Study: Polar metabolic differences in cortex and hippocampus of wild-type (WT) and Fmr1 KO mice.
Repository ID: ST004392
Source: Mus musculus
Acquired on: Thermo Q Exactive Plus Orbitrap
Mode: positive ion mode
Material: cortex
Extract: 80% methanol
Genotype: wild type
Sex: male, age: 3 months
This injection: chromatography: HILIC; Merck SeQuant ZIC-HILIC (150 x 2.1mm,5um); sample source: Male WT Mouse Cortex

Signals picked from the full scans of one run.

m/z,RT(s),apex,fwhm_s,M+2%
884.261,668,1.2e5,17,-
935.386,668,1.1e5,13,-
111.044,668,8.2e4,35,-
338.030,670,4.0e5,19,-
987.877,670,2.7e5,7,-
295.059,670,1.1e5,15,-
800.476,671,2.4e5,26,-
931.274,671,1.7e5,28,-
990.346,671,1.1e5,15,-
929.716,671,1.1e5,15,-
987.585,673,4.5e5,23,-
932.831,673,3.9e5,22,-
987.820,673,3.0e5,12,-
932.776,673,2.9e5,22,-
987.350,673,2.9e5,20,-
360.069,673,2.8e5,23,-
800.381,673,2.6e5,10,-
933.110,673,2.4e5,16,-
990.935,673,2.3e5,17,-
935.109,673,1.7e5,13,-
984.763,673,1.2e5,15,-
991.231,673,1.2e5,16,-
989.056,674,5.5e5,19,-
932.943,674,4.0e5,20,-
987.525,674,3.5e5,7,-
935.827,674,2.8e5,12,-
885.051,674,2.7e5,25,-
935.274,674,2.7e5,25,-
987.935,674,2.5e5,26,-
933.387,674,2.3e5,22,-
931.330,674,2.2e5,17,-
990.994,674,2.2e5,17,-
256.030,674,2.1e5,17,-
985.996,674,2.0e5,20,-
986.290,674,1.9e5,12,-
985.349,674,1.6e5,17,-
931.497,674,1.4e5,12,-
800.666,674,1.2e5,19,-
986.054,674,1.2e5,15,-
988.052,674,1.1e5,7,-
109.829,674,9.8e4,13,-
103.734,674,9.4e4,19,-
985.702,674,9.3e4,10,-
881.626,674,8.1e4,10,-
840.550,676,5.6e5,9,-
840.650,676,4.2e5,16,-
884.419,676,4.2e5,30,-
883.682,676,2.8e5,9,-
931.439,676,2.8e5,16,-
987.466,676,2.7e5,29,-
987.290,676,2.5e5,9,-
885.104,676,2.3e5,26,-
930.552,676,2.3e5,15,-
935.164,676,2.3e5,20,-
989.878,676,2.2e5,20,-
840.248,676,1.8e5,28,-
936.161,676,1.8e5,9,-
988.113,676,1.8e5,13,-
990.759,676,1.7e5,22,-
986.522,676,1.7e5,15,-
839.801,676,1.6e5,16,-
109.843,676,1.5e5,22,-
103.765,676,1.3e5,16,-
991.350,676,1.2e5,16,-
109.856,676,1.2e5,20,-
929.606,676,1.1e5,17,-
886.788,676,1.1e5,17,-
103.759,676,1.1e5,19,-
882.103,676,1.0e5,16,-
210.061,676,9.4e4,12,-
103.771,676,8.7e4,13,-
840.499,677,5.6e5,26,-
988.290,677,5.4e5,28,-
884.947,677,5.0e5,16,-
932.663,677,3.7e5,26,-
932.719,677,3.3e5,29,-
987.407,677,2.9e5,17,-
886.051,677,2.9e5,9,-
931.162,677,2.6e5,15,67
883.527,677,2.5e5,7,-
987.702,677,2.3e5,26,-
934.885,677,2.1e5,15,-
886.628,677,2.1e5,13,-
882.207,677,2.0e5,15,-
885.893,677,2.0e5,22,-
932.553,677,1.9e5,20,-
986.347,677,1.9e5,17,-
987.232,677,1.6e5,13,-
353.003,677,1.6e5,17,-
882.889,677,1.4e5,12,-
935.553,677,1.1e5,15,-
230.990,677,8.3e4,16,-
319.197,677,7.8e4,13,-
103.728,677,6.4e4,10,-
987.643,678,4.2e5,23,-
989.114,678,3.7e5,38,-
988.232,678,3.1e5,19,-
883.737,678,2.7e5,13,-
883.946,678,2.0e5,26,-
97.992,678,2.0e5,29,-
